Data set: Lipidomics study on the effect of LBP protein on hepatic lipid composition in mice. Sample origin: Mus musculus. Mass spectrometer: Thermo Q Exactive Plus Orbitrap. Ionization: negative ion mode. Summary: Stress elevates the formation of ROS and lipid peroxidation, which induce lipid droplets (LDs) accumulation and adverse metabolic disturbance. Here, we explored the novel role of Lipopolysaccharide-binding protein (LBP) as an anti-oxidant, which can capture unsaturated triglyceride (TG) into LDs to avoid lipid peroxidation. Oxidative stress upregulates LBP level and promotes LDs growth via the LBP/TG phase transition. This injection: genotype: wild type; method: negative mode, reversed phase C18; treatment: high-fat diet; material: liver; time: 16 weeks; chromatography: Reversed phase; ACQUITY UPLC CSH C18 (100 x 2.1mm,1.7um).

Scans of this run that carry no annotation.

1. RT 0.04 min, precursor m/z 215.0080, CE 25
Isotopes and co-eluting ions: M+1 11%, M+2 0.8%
	214.958(7)
	215.008(999)
	215.047(7)
	215.056(7)

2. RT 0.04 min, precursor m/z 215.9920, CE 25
	144.007(20)
	215.992(999)

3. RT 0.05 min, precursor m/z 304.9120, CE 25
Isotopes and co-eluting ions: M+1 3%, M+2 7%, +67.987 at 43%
	146.959(162)
	158.977(26)
	174.954(999)
	248.921(14)
	276.918(14)
	304.911(38)

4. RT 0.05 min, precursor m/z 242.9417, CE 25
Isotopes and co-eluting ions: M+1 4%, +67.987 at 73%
	146.959(290)
	174.954(999)

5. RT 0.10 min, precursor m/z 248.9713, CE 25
	110.932(23)
	112.984(774)
	136.908(33)
	152.916(29)
	180.910(809)
	198.920(37)
	220.902(26)
	229.757(17)
	248.971(999)

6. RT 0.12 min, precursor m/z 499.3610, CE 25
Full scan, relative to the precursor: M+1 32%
	125.095(792)
	144.889(90)
	174.955(194)
	187.095(359)
	230.285(112)
	243.122(403)
	250.898(99)
	255.231(999)
	261.132(499)
	294.885(566)
	304.910(114)
	342.808(86)
	362.878(100)
	499.361(494)

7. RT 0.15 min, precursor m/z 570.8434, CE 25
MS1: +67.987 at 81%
	174.954(256)
	204.935(99)
	304.911(999)
	383.082(124)
	399.311(102)
	425.797(99)
	434.870(322)
	452.420(134)

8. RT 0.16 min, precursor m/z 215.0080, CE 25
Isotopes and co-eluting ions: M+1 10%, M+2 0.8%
	214.960(6)
	214.969(5)
	215.008(999)
	215.047(6)
	215.057(8)
	215.126(6)

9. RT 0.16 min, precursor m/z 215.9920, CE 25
	144.007(21)
	215.992(999)

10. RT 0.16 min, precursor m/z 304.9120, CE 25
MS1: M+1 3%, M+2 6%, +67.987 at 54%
	130.982(10)
	146.959(187)
	158.976(22)
	174.954(999)
	248.921(13)
	276.916(15)
	304.911(36)

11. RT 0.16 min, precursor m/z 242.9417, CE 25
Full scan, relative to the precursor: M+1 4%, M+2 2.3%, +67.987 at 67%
	146.959(278)
	174.954(999)

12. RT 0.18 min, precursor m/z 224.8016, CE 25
	126.903(65)
	224.801(999)

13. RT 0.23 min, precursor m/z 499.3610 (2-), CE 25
	125.095(999)
	146.808(123)
	174.954(289)
	187.096(517)
	226.965(166)
	229.760(138)
	243.122(598)
	255.231(994)
	261.133(540)
	278.913(190)
	294.885(971)
	304.912(365)
	362.876(158)
	499.361(882)

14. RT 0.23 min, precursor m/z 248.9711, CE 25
	85.106(10)
	112.984(630)
	136.908(21)
	152.916(14)
	154.971(11)
	180.910(646)
	187.901(9)
	198.921(45)
	220.902(13)
	248.971(999)

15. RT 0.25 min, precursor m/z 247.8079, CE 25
	101.989(23)
	247.808(999)

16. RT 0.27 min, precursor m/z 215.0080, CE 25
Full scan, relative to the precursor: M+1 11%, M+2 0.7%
	214.958(8)
	215.008(999)
	215.056(6)
	215.126(7)

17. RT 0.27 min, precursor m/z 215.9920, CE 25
	144.007(23)
	215.991(999)

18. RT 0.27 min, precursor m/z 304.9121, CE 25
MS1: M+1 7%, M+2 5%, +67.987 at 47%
	146.959(169)
	158.976(20)
	174.954(999)
	248.923(13)
	276.917(14)
	304.911(41)

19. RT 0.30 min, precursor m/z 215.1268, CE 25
	214.960(5)
	214.969(5)
	215.008(999)
	215.047(6)
	215.057(8)
	215.126(8)

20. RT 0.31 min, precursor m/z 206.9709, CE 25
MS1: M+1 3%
	118.991(154)
	121.028(29)
	161.043(12)
	162.981(999)
	206.971(449)

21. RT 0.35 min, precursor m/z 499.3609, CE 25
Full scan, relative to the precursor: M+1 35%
	110.941(116)
	125.095(999)
	158.976(192)
	164.924(160)
	174.954(315)
	187.096(420)
	243.123(493)
	250.896(137)
	255.232(908)
	261.133(531)
	294.885(779)
	304.913(286)
	362.877(124)
	499.361(611)

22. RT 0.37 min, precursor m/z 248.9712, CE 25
	89.015(13)
	107.023(9)
	112.984(567)
	136.908(29)
	151.024(10)
	152.916(25)
	180.910(547)
	180.972(15)
	198.921(33)
	220.903(19)
	248.971(999)

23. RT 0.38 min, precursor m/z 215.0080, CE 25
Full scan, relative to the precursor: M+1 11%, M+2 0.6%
	214.959(6)
	214.969(5)
	215.008(999)
	215.047(5)
	215.057(8)
	215.125(7)

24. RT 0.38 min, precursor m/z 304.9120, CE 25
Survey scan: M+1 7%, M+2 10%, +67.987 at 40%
	130.982(10)
	146.959(181)
	158.977(22)
	174.954(999)
	248.922(10)
	276.917(15)
	304.912(35)

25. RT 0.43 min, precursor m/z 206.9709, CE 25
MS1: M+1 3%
	75.001(10)
	118.991(143)
	121.028(16)
	162.981(999)
	206.971(456)

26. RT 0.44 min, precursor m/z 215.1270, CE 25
	214.959(9)
	215.008(999)
	215.046(6)
	215.056(6)
	215.126(8)

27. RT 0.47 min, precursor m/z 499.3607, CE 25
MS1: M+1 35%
	125.095(967)
	144.896(115)
	164.925(178)
	174.954(240)
	187.095(418)
	229.255(170)
	243.122(415)
	250.897(103)
	255.231(999)
	261.132(514)
	294.885(719)
	304.912(229)
	362.880(130)
	499.361(510)

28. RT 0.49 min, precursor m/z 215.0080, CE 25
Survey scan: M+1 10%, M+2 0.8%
	214.959(5)
	215.008(999)
	215.047(6)
	215.057(10)
	215.125(6)

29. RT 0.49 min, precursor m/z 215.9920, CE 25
	144.007(19)
	215.992(999)

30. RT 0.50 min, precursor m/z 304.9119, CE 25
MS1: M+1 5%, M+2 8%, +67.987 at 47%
	146.959(170)
	158.977(19)
	174.954(999)
	248.920(16)
	276.917(15)
	304.912(37)

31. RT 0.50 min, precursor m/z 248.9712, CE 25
	110.939(16)
	112.984(690)
	136.908(31)
	144.897(13)
	152.916(18)
	180.910(659)
	180.971(17)
	198.921(46)
	205.879(12)
	220.904(17)
	248.971(999)

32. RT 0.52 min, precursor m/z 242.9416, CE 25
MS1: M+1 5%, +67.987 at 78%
	146.959(268)
	174.954(999)

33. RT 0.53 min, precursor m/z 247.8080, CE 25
	79.962(32)
	168.054(27)
	173.787(25)
	247.808(999)

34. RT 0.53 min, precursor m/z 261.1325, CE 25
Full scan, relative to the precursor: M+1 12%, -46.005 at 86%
	90.932(74)
	125.095(377)
	126.903(224)
	146.921(63)
	168.053(55)
	187.096(999)
	189.886(42)
	214.924(166)
	216.939(60)
	226.857(79)
	226.883(81)
	232.936(42)
	259.099(42)
	261.133(562)

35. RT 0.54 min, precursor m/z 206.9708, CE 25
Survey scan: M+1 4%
	118.991(151)
	121.028(20)
	161.044(15)
	162.981(999)
	163.075(14)
	206.971(472)

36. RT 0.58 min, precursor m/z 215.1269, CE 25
	214.959(5)
	215.008(999)
	215.047(6)
	215.057(9)
	215.125(6)

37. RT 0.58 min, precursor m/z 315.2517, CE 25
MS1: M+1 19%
	112.984(29)
	168.049(17)
	178.948(31)
	226.957(42)
	246.884(22)
	246.943(15)
	283.994(14)
	287.221(30)
	315.252(999)

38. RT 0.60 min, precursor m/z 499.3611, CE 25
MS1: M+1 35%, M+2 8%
	125.095(833)
	164.926(175)
	174.954(344)
	187.096(408)
	226.964(157)
	227.197(279)
	243.122(506)
	250.893(113)
	255.231(999)
	261.131(399)
	294.885(732)
	304.912(316)
	362.876(215)
	499.362(480)

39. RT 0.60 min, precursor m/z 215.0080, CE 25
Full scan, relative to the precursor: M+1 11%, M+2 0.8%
	214.959(6)
	214.969(6)
	215.008(999)
	215.047(6)
	215.057(8)
	215.126(7)

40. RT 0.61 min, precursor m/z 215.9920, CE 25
	144.007(24)
	215.992(999)

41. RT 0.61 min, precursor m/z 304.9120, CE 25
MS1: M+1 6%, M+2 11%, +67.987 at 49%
	146.959(170)
	158.977(20)
	174.954(999)
	227.247(11)
	276.918(14)
	304.913(44)

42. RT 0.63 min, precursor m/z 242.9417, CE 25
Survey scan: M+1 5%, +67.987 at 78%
	146.959(282)
	174.954(999)
	189.006(10)
	225.147(10)

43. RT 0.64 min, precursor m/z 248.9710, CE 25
	112.984(999)
	120.912(13)
	136.908(29)
	152.916(30)
	180.910(965)
	180.972(23)
	198.922(68)
	220.902(20)
	248.971(957)

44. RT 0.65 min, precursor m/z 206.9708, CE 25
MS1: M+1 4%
	118.991(160)
	121.028(26)
	162.981(999)
	206.971(480)

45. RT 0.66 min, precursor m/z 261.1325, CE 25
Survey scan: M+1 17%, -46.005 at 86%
	90.932(59)
	110.931(40)
	125.095(423)
	126.903(186)
	146.921(47)
	187.096(999)
	214.924(155)
	215.007(44)
	216.940(39)
	230.832(44)
	240.152(40)
	261.133(406)

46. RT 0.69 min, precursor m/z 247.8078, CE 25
	176.087(32)
	247.808(999)

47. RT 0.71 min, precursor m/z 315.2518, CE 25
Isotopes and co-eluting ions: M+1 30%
	109.104(13)
	112.984(20)
	129.079(14)
	132.021(14)
	178.947(46)
	216.989(14)
	231.176(14)
	246.884(18)
	287.222(31)
	315.252(999)

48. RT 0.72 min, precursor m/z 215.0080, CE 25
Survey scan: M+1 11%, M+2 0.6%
	215.008(999)
	215.047(7)
	215.056(8)
	215.127(5)

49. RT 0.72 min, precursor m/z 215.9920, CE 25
	144.007(21)
	215.992(999)

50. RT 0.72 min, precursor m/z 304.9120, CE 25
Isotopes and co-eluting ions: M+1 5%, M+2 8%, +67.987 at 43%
	146.959(168)
	158.977(22)
	174.954(999)
	248.921(16)
	276.918(20)
	286.915(17)
	304.911(37)

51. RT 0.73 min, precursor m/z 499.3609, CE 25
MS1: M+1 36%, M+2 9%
	125.095(999)
	164.925(102)
	174.955(164)
	187.096(476)
	243.122(408)
	255.231(967)
	261.133(441)
	294.885(585)
	304.913(130)
	362.876(110)
	499.362(552)

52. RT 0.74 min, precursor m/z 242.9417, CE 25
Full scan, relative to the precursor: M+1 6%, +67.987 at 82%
	146.959(282)
	174.954(999)

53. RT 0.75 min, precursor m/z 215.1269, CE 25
	214.958(8)
	215.008(999)
	215.047(7)
	215.056(5)
	215.126(7)

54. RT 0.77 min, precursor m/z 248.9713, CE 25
	112.984(757)
	136.908(22)
	152.916(26)
	177.904(10)
	180.910(609)
	180.971(12)
	197.215(12)
	198.921(36)
	220.905(12)
	248.971(999)

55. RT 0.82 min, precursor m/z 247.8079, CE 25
	85.914(18)
	92.955(24)
	247.808(999)

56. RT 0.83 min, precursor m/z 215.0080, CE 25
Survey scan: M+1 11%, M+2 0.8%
	214.958(6)
	215.008(999)
	215.047(7)
	215.056(8)
	215.125(7)

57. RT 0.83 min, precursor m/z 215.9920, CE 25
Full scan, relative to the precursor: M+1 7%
	144.007(23)
	215.991(999)

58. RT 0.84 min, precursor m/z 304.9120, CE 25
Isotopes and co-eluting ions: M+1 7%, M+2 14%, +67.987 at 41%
	130.982(19)
	146.938(13)
	146.959(158)
	158.977(42)
	174.954(999)
	248.921(15)
	276.916(13)
	304.913(35)

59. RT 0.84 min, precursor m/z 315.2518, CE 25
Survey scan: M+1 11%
	91.025(13)
	112.984(21)
	126.904(13)
	141.082(11)
	178.896(18)
	178.947(43)
	227.747(21)
	246.882(22)
	246.942(16)
	287.221(15)
	297.241(16)
	315.252(999)

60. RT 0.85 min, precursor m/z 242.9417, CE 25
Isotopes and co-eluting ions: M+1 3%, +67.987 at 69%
	146.959(281)
	174.954(999)

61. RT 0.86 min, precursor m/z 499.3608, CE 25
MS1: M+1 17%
	125.095(802)
	164.926(143)
	174.954(130)
	187.095(398)
	243.123(326)
	255.231(999)
	261.132(467)
	294.885(473)
	304.912(253)
	310.960(140)
	374.068(80)
	383.118(132)
	492.483(87)
	499.357(344)

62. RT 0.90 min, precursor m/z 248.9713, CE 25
	79.956(17)
	89.041(17)
	110.930(22)
	124.006(999)
	135.029(33)
	142.991(194)
	151.039(39)
	168.033(18)
	169.049(33)
	173.002(29)
	203.012(219)
	211.080(120)
	248.972(716)

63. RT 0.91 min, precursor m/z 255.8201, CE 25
	101.022(20)
	119.033(44)
	124.006(290)
	166.016(35)
	168.029(24)
	176.026(25)
	196.024(40)
	217.848(18)
	219.843(999)
	220.080(11)
	226.858(13)
	255.820(69)

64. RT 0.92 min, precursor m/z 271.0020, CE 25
	79.956(15)
	96.958(18)
	124.006(999)
	271.002(66)

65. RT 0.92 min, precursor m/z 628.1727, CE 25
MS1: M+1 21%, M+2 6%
	79.956(38)
	124.006(999)
	628.175(10)

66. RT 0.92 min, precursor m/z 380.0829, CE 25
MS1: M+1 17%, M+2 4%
	89.023(203)
	97.027(114)
	101.023(284)
	102.026(125)
	113.023(131)
	114.026(127)
	161.044(530)
	162.047(560)
	179.055(346)
	180.058(316)
	221.065(224)
	222.068(408)
	264.079(128)
	380.084(999)

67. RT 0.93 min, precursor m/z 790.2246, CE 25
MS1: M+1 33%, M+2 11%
	79.956(57)
	124.006(999)
	286.058(16)
	790.227(42)

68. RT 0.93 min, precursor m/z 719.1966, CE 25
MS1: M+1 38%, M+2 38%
	97.028(20)
	101.023(51)
	110.937(22)
	124.006(44)
	143.033(28)
	161.044(275)
	179.054(137)
	214.047(68)
	221.064(68)
	263.073(39)
	281.088(20)
	341.107(38)
	377.083(999)
	514.285(25)

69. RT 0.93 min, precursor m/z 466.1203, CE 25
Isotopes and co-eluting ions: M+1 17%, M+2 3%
	79.956(32)
	124.006(999)

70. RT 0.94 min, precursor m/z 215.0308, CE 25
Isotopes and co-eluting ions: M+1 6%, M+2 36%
	89.023(50)
	119.033(54)
	215.031(999)

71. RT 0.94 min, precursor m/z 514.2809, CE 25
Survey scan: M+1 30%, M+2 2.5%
	128.566(11)
	514.281(999)

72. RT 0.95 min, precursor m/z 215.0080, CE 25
	89.023(20)
	101.023(10)
	113.023(8)
	119.033(8)
	179.054(11)
	215.008(999)

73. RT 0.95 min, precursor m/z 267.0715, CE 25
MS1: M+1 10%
	135.029(538)
	267.072(999)

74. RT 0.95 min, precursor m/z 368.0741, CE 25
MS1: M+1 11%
	79.955(26)
	124.006(999)
	141.866(14)
	197.892(40)
	236.891(10)
	255.898(37)

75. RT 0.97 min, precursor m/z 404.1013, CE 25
	79.909(84)
	124.005(314)
	160.059(240)
	197.892(261)
	199.975(91)
	236.891(84)
	255.897(474)
	362.345(82)
	367.924(999)

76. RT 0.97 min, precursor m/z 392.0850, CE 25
	79.956(28)
	124.006(999)
	141.866(11)
	157.861(12)
	181.964(18)
	197.892(49)
	218.100(19)
	237.992(13)
	245.041(66)
	254.940(41)
	255.898(41)
	260.902(47)
	361.833(39)
	388.954(13)

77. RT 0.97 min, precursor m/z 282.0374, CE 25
	89.023(46)
	101.023(43)
	111.018(170)
	111.027(40)
	112.022(104)
	124.006(102)
	135.029(37)
	150.040(954)
	201.058(131)
	214.046(39)
	221.065(45)
	222.068(171)
	244.064(999)
	282.038(135)

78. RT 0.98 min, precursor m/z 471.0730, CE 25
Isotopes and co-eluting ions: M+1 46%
	89.023(62)
	101.022(156)
	113.023(80)
	128.033(262)
	128.958(999)
	129.037(76)
	143.033(72)
	161.043(465)
	179.054(186)
	181.964(39)
	221.065(288)
	227.138(48)
	305.026(251)
	341.106(44)

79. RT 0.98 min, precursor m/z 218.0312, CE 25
	88.039(999)
	118.065(26)
	146.080(461)
	174.094(16)
	180.057(11)
	218.031(32)

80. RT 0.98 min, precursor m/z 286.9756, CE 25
	79.956(19)
	112.984(18)
	124.006(999)
	139.983(11)

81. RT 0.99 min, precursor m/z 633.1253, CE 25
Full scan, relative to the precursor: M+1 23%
	89.023(60)
	97.028(53)
	101.023(234)
	128.958(230)
	143.033(115)
	161.044(833)
	179.054(255)
	221.064(125)
	263.076(62)
	305.025(100)
	341.106(143)
	383.117(999)
	425.127(66)
	467.077(292)

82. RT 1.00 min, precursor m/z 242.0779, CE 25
	78.957(114)
	109.039(28)
	124.006(13)
	130.049(7)
	152.994(127)
	158.081(10)
	168.041(350)
	171.005(34)
	182.008(12)
	182.044(11)
	182.080(11)
	225.147(19)
	227.981(10)
	242.078(999)

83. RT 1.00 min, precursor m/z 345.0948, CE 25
	79.956(29)
	89.023(11)
	101.023(19)
	124.006(999)
	164.070(40)
	165.073(54)
	181.964(39)
	226.791(29)

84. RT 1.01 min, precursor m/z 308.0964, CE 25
	87.007(44)
	89.022(14)
	114.054(13)
	124.005(148)
	128.033(999)
	145.060(35)
	188.044(14)
	218.053(14)
	248.060(11)
	248.092(11)

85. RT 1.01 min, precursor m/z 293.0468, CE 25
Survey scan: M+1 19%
	89.023(83)
	112.984(999)
	113.022(49)
	124.006(269)
	128.034(40)
	129.017(29)
	146.044(37)
	157.010(48)
	181.049(28)
	200.065(24)
	216.124(20)
	221.152(89)
	236.103(133)

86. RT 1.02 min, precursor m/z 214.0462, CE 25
	78.957(93)
	88.038(16)
	130.060(9)
	130.085(15)
	140.010(442)
	146.027(13)
	146.044(17)
	146.064(28)
	152.994(155)
	153.127(23)
	171.004(18)
	186.112(8)
	197.116(19)
	214.047(999)

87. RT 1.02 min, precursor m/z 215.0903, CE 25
	89.023(508)
	101.022(196)
	113.022(164)
	119.033(236)
	179.054(213)
	215.089(999)

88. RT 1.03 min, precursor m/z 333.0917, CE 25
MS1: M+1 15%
	89.023(999)
	110.023(31)
	111.018(17)
	112.984(13)
	152.034(10)
	200.055(57)
	243.060(325)

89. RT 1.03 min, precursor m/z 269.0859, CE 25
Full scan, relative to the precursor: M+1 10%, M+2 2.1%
	89.023(999)
	101.023(17)
	113.023(20)
	119.033(22)
	179.054(15)

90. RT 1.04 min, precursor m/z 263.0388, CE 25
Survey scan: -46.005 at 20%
	85.027(34)
	89.023(999)
	95.012(20)
	99.007(85)
	101.023(164)
	111.007(27)
	112.986(172)
	113.023(106)
	119.033(118)
	135.029(46)
	142.997(364)
	147.066(65)
	151.024(218)
	173.007(228)

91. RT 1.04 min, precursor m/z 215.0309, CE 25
	89.023(999)
	103.038(761)
